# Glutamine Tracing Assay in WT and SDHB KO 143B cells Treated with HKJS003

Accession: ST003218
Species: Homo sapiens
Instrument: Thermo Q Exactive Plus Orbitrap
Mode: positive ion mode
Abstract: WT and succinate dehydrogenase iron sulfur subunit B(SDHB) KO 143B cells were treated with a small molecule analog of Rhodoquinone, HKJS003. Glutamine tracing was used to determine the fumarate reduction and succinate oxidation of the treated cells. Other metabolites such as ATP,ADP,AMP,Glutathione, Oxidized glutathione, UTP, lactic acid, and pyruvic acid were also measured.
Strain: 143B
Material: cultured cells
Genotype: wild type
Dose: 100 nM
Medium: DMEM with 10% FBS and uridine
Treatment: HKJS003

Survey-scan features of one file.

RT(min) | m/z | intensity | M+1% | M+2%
10.23 | 384.072 | 3.2e4 | - | -
10.23 | 614.484 | 3.2e4 | - | -
10.23 | 107.079 | 3.1e4 | - | -
10.23 | 565.031 | 3.1e4 | - | -
10.23 | 208.133 | 2.9e4 | - | -
10.25 | 148.061 | 3.3e5 | - | -
10.25 | 327.080 | 2.0e5 | - | -
10.25 | 432.112 | 2.0e5 | - | -
10.25 | 355.173 | 9.7e4 | - | -
10.25 | 109.029 | 9.6e4 | - | -
10.25 | 402.978 | 8.3e4 | - | -
10.25 | 311.112 | 7.8e4 | - | -
10.25 | 360.996 | 6.3e4 | - | -
10.25 | 343.054 | 4.9e4 | - | -
10.25 | 116.053 | 4.0e4 | - | -
10.25 | 454.094 | 3.5e4 | - | -
10.25 | 97.085 | 3.1e4 | - | -
10.28 | 356.170 | 4.4e4 | - | -
10.28 | 172.146 | 4.3e4 | - | -
10.28 | 488.032 | 4.1e4 | - | -
10.30 | 218.984 | 6.2e4 | - | -
10.30 | 284.114 | 4.6e4 | - | -
10.30 | 74.077 | 3.0e4 | - | -
10.33 | 288.134 | 3.0e5 | - | -
10.33 | 175.144 | 1.9e5 | - | -
10.33 | 289.131 | 1.8e5 | - | -
10.33 | 283.117 | 9.0e4 | - | -
10.33 | 277.103 | 7.9e4 | - | -
10.33 | 618.074 | 5.0e4 | - | -
10.33 | 87.094 | 3.2e4 | - | -
10.35 | 174.113 | 4.1e4 | - | -
10.35 | 436.342 | 3.7e4 | - | -
10.35 | 84.064 | 3.1e4 | - | -
10.35 | 82.066 | 3.1e4 | - | -
10.37 | 405.023 | 4.6e4 | - | -
10.37 | 220.133 | 4.2e4 | - | -
10.37 | 70.049 | 3.7e4 | - | -
10.37 | 167.013 | 3.2e4 | - | -
10.37 | 250.094 | 3.2e4 | - | -
10.37 | 169.097 | 2.7e4 | - | -
10.40 | 203.007 | 3.0e5 | 13 | 15
10.40 | 144.048 | 2.8e5 | - | -
10.40 | 298.097 | 7.7e4 | - | -
10.40 | 336.140 | 6.6e4 | - | -
10.40 | 123.075 | 5.5e4 | - | -
10.40 | 134.045 | 3.7e4 | - | -
10.40 | 133.080 | 3.6e4 | - | -
10.40 | 311.295 | 3.1e4 | - | -
10.40 | 167.082 | 3.0e4 | - | -
10.40 | 211.169 | 2.9e4 | - | -
10.40 | 135.117 | 2.7e4 | - | -
10.42 | 74.095 | 1.3e5 | - | -
10.42 | 300.984 | 9.3e4 | - | -
10.42 | 291.082 | 6.4e4 | - | -
10.42 | 358.234 | 3.5e4 | - | -
10.42 | 656.163 | 3.3e4 | - | -
10.42 | 108.057 | 3.0e4 | - | -
10.42 | 337.144 | 3.0e4 | - | -
10.42 | 217.950 | 2.6e4 | - | -
10.42 | 193.123 | 2.4e4 | - | -
10.45 | 142.948 | 4.3e5 | - | -
10.45 | 262.907 | 1.3e5 | - | -
10.45 | 183.975 | 1.1e5 | - | -
10.45 | 336.087 | 6.6e4 | - | -
10.45 | 290.146 | 5.6e4 | - | -
10.45 | 236.957 | 5.6e4 | - | -
10.45 | 158.922 | 4.4e4 | - | -
10.45 | 243.074 | 4.4e4 | - | -
10.45 | 313.065 | 4.3e4 | - | -
10.45 | 746.099 | 4.2e4 | - | -
10.45 | 244.033 | 4.0e4 | - | -
10.45 | 240.925 | 3.8e4 | - | -
10.45 | 205.086 | 3.5e4 | - | -
10.45 | 687.202 | 3.3e4 | - | -
10.45 | 110.097 | 3.0e4 | - | -
10.45 | 153.033 | 2.7e4 | - | -
10.47 | 300.892 | 8.4e4 | - | -
10.47 | 188.176 | 6.3e4 | - | -
10.47 | 180.904 | 3.9e4 | - | -
10.47 | 259.957 | 3.9e4 | - | -
10.47 | 570.458 | 3.4e4 | - | -
10.47 | 159.100 | 3.3e4 | - | -
10.47 | 278.881 | 3.2e4 | - | -
10.50 | 165.102 | 3.7e4 | - | -
10.50 | 420.332 | 3.1e4 | - | -
10.50 | 125.096 | 2.7e4 | - | -
10.50 | 172.112 | 2.4e4 | - | -
10.52 | 335.090 | 9.9e4 | - | -
10.52 | 106.053 | 5.7e4 | - | -
10.52 | 379.916 | 5.1e4 | - | -
10.52 | 138.103 | 3.8e4 | - | -
10.52 | 242.999 | 3.6e4 | - | -
10.52 | 259.190 | 3.5e4 | - | -
10.52 | 124.059 | 3.0e4 | - | -
10.52 | 399.161 | 2.9e4 | - | -
10.52 | 611.186 | 2.4e4 | - | -
10.54 | 484.277 | 1.3e5 | - | -
10.54 | 220.926 | 1.1e5 | - | -
10.54 | 340.081 | 5.4e4 | - | -
10.54 | 651.147 | 3.1e4 | - | -
10.54 | 186.124 | 3.1e4 | - | -
10.54 | 115.964 | 2.8e4 | - | -
10.54 | 280.984 | 2.8e4 | - | -
10.54 | 614.484 | 2.8e4 | - | -
10.54 | 322.966 | 2.8e4 | - | -
10.57 | 237.955 | 7.0e4 | - | -
10.57 | 399.172 | 4.8e4 | - | -
10.57 | 163.098 | 3.1e4 | - | -
10.57 | 183.102 | 2.7e4 | - | -
10.59 | 201.973 | 8.8e4 | - | -
10.59 | 238.038 | 5.3e4 | - | -
10.59 | 132.056 | 4.1e4 | - | -
10.62 | 164.930 | 1.3e5 | - | -
10.62 | 223.955 | 4.7e4 | - | -
10.62 | 303.921 | 4.0e4 | - | -
10.62 | 147.169 | 3.6e4 | - | -
10.62 | 117.111 | 3.1e4 | - | -
10.62 | 289.274 | 2.6e4 | - | -
10.64 | 127.123 | 4.0e4 | - | -
10.64 | 250.051 | 3.9e4 | - | -
10.64 | 257.153 | 3.8e4 | - | -
10.64 | 185.184 | 3.5e4 | - | -
10.64 | 393.206 | 2.9e4 | - | -
10.64 | 89.073 | 2.8e4 | - | -
10.67 | 130.164 | 5.8e4 | - | -
10.67 | 180.045 | 4.9e4 | - | -
10.67 | 255.232 | 3.8e4 | - | -
10.67 | 272.186 | 3.1e4 | - | -
10.67 | 182.118 | 3.1e4 | - | -
10.69 | 146.165 | 3.1e5 | - | -
10.69 | 130.155 | 4.8e4 | - | -
10.69 | 232.170 | 3.5e4 | - | -
10.69 | 89.108 | 3.5e4 | - | -
10.71 | 225.173 | 9.1e4 | - | -
10.71 | 184.133 | 4.3e4 | - | -
10.71 | 149.060 | 4.0e4 | - | -
10.71 | 394.017 | 2.7e4 | - | -
10.74 | 277.103 | 1.5e5 | - | -
10.74 | 205.155 | 9.6e4 | - | -
10.76 | 641.156 | 9.1e4 | - | -
10.76 | 679.113 | 8.7e4 | - | -
10.76 | 645.175 | 6.7e4 | - | -
10.76 | 617.171 | 5.7e4 | - | -
10.76 | 118.083 | 5.1e4 | - | -
10.76 | 288.134 | 4.8e4 | - | -
10.76 | 259.093 | 4.6e4 | - | -
10.76 | 671.076 | 4.0e4 | - | -
10.76 | 106.087 | 3.4e4 | - | -
10.76 | 196.133 | 3.3e4 | - | -
10.76 | 304.176 | 2.8e4 | - | -
10.76 | 161.096 | 2.7e4 | - | -
10.76 | 234.222 | 2.7e4 | - | -
10.76 | 313.321 | 2.6e4 | - | -
10.79 | 623.193 | 4.1e5 | - | -
10.79 | 613.160 | 2.2e5 | 55 | 24
10.79 | 680.110 | 1.5e5 | - | -
10.79 | 674.096 | 1.2e5 | - | -
10.79 | 681.108 | 1.2e5 | 67 | 25
10.79 | 640.159 | 1.0e5 | - | -
10.79 | 646.172 | 9.0e4 | 40 | -
10.79 | 622.187 | 6.6e4 | - | -
10.79 | 91.055 | 6.2e4 | - | -
10.79 | 669.079 | 5.4e4 | - | -
10.79 | 179.049 | 3.6e4 | - | -
10.79 | 194.154 | 3.4e4 | - | -
10.79 | 687.202 | 3.2e4 | - | -
10.79 | 311.101 | 3.1e4 | - | -
10.79 | 150.128 | 3.0e4 | - | -
10.79 | 211.169 | 3.0e4 | - | -
10.79 | 635.141 | 2.9e4 | - | -
10.79 | 214.180 | 2.4e4 | - | -
10.81 | 263.087 | 1.7e5 | - | -
10.81 | 675.094 | 1.5e5 | - | -
10.81 | 676.092 | 1.4e5 | 57 | 29
10.81 | 670.077 | 4.5e4 | - | -
10.81 | 269.101 | 3.8e4 | - | -
10.81 | 154.098 | 3.5e4 | - | -
10.84 | 138.066 | 3.6e4 | - | -
10.84 | 132.166 | 3.1e4 | - | -
10.86 | 249.072 | 4.3e5 | - | -
10.86 | 245.077 | 8.2e4 | - | -
10.86 | 130.164 | 5.0e4 | - | -
10.86 | 268.104 | 4.6e4 | - | -
10.86 | 277.032 | 4.3e4 | - | -
10.86 | 123.117 | 4.1e4 | - | -
10.86 | 358.234 | 3.8e4 | - | -
10.86 | 186.124 | 3.7e4 | - | -
10.86 | 167.082 | 3.1e4 | - | -
10.86 | 178.086 | 2.7e4 | - | -
10.88 | 506.944 | 1.4e5 | 27 | -
10.88 | 206.152 | 1.3e5 | 23 | -
10.88 | 271.054 | 7.7e4 | - | -
10.88 | 222.116 | 6.6e4 | - | -
10.88 | 212.106 | 3.8e4 | - | -
10.88 | 108.058 | 3.8e4 | - | -
10.88 | 262.888 | 3.6e4 | - | -
10.88 | 186.197 | 3.5e4 | - | -
10.88 | 172.146 | 2.9e4 | - | -
10.91 | 547.972 | 2.4e5 | 26 | 17
10.91 | 259.021 | 1.2e5 | - | -
